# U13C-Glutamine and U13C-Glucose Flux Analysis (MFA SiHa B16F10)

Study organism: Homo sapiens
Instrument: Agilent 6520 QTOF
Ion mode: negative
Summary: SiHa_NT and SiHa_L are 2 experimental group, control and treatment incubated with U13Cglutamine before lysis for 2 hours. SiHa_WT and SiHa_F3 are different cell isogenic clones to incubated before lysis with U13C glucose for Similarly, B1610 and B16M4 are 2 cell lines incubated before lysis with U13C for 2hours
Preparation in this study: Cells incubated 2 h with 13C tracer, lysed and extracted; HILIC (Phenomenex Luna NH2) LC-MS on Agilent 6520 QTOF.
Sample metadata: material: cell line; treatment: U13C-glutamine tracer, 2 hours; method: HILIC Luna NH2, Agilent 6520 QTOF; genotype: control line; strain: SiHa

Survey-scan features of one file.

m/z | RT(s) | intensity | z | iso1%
193.057 | 140 | 1.4e3 | - | -
152.931 | 140 | 1.4e3 | - | -
459.298 | 140 | 9.6e2 | - | -
168.962 | 141 | 1.6e3 | - | -
415.309 | 141 | 1.5e3 | - | -
279.124 | 141 | 1.3e3 | - | -
208.070 | 141 | 1.1e3 | - | -
350.305 | 141 | 1.1e3 | - | -
367.230 | 141 | 9.9e2 | - | -
150.933 | 142 | 1.7e3 | - | -
265.109 | 142 | 1.5e3 | - | -
146.025 | 142 | 1.1e3 | - | -
421.145 | 143 | 1.6e3 | - | -
447.286 | 143 | 1.4e3 | - | -
265.141 | 143 | 1.1e3 | - | -
289.085 | 144 | 3.0e3 | - | -
406.301 | 144 | 1.0e3 | - | -
171.103 | 144 | 9.9e2 | - | -
602.498 | 144 | 9.6e2 | - | -
256.235 | 146 | 1.2e3 | - | -
206.163 | 146 | 1.2e3 | - | -
194.938 | 147 | 2.4e3 | - | -
123.012 | 147 | 1.7e3 | - | -
174.057 | 147 | 1.2e3 | - | -
684.600 | 147 | 1.0e3 | - | -
389.304 | 148 | 2.8e3 | - | -
329.286 | 148 | 2.5e3 | 1 | 22
345.282 | 148 | 2.2e3 | - | -
150.935 | 148 | 1.9e3 | - | -
794.311 | 148 | 1.2e3 | 1 | 56
405.301 | 149 | 3.1e3 | - | -
629.517 | 149 | 1.3e3 | - | -
356.331 | 149 | 1.0e3 | - | -
466.163 | 149 | 1.0e3 | - | -
174.059 | 149 | 1.0e3 | - | -
600.233 | 150 | 3.2e3 | - | -
678.551 | 150 | 1.6e3 | - | -
403.311 | 150 | 1.5e3 | - | -
390.811 | 150 | 1.0e3 | - | -
632.525 | 150 | 9.7e2 | - | -
638.547 | 150 | 9.3e2 | - | -
533.389 | 151 | 2.9e3 | - | -
479.177 | 151 | 2.7e3 | 1 | 45
401.326 | 151 | 2.6e3 | 1 | 37
473.383 | 151 | 2.2e3 | 1 | 43
625.504 | 151 | 2.1e3 | 1 | 59
793.308 | 151 | 1.8e3 | - | -
171.132 | 151 | 1.2e3 | - | -
634.538 | 151 | 9.9e2 | - | -
628.514 | 152 | 3.2e3 | - | -
617.481 | 152 | 3.1e3 | 1 | 48
91.022 | 152 | 3.0e3 | - | -
999.920 | 152 | 2.8e3 | - | -
679.544 | 152 | 2.1e3 | 1 | 43
654.530 | 152 | 1.4e3 | - | -
143.107 | 152 | 1.3e3 | - | -
553.195 | 152 | 1.2e3 | - | -
443.243 | 152 | 1.2e3 | - | -
648.625 | 152 | 9.8e2 | - | -
287.100 | 152 | 9.7e2 | - | -
479.173 | 153 | 2.6e3 | 1 | 46
677.547 | 153 | 2.5e3 | - | -
715.594 | 153 | 1.8e3 | 1 | 66
354.853 | 153 | 1.4e3 | - | -
352.857 | 153 | 1.2e3 | - | -
303.074 | 153 | 1.1e3 | - | -
256.234 | 153 | 1.1e3 | - | -
612.359 | 153 | 1.1e3 | - | -
163.061 | 153 | 1.0e3 | - | -
390.816 | 153 | 1.0e3 | - | -
218.051 | 153 | 1.0e3 | - | -
236.178 | 153 | 9.9e2 | - | -
359.118 | 154 | 2.5e3 | 1 | 33
212.079 | 154 | 2.5e3 | - | -
611.360 | 154 | 2.3e3 | 1 | 56
388.816 | 154 | 1.5e3 | - | -
292.891 | 154 | 1.5e3 | - | -
534.392 | 154 | 1.3e3 | - | -
183.078 | 154 | 1.3e3 | - | -
651.520 | 154 | 1.1e3 | - | -
287.095 | 154 | 9.3e2 | - | -
477.352 | 155 | 2.2e3 | - | -
367.239 | 155 | 1.2e3 | - | -
479.365 | 155 | 1.2e3 | - | -
121.041 | 155 | 9.7e2 | - | -
525.145 | 155 | 9.5e2 | - | -
553.340 | 156 | 1.9e3 | - | -
286.100 | 156 | 1.8e3 | - | -
386.819 | 156 | 1.3e3 | - | -
940.001 | 156 | 1.1e3 | - | -
727.993 | 156 | 1.1e3 | - | -
519.108 | 156 | 1.0e3 | - | -
208.074 | 156 | 9.4e2 | - | -
333.138 | 156 | 9.3e2 | - | -
386.814 | 157 | 1.7e3 | - | -
278.174 | 157 | 1.1e3 | - | -
315.203 | 157 | 9.4e2 | - | -
602.345 | 158 | 2.1e3 | 1 | 40
628.358 | 158 | 1.2e3 | 1 | 49
492.343 | 159 | 2.1e3 | - | -
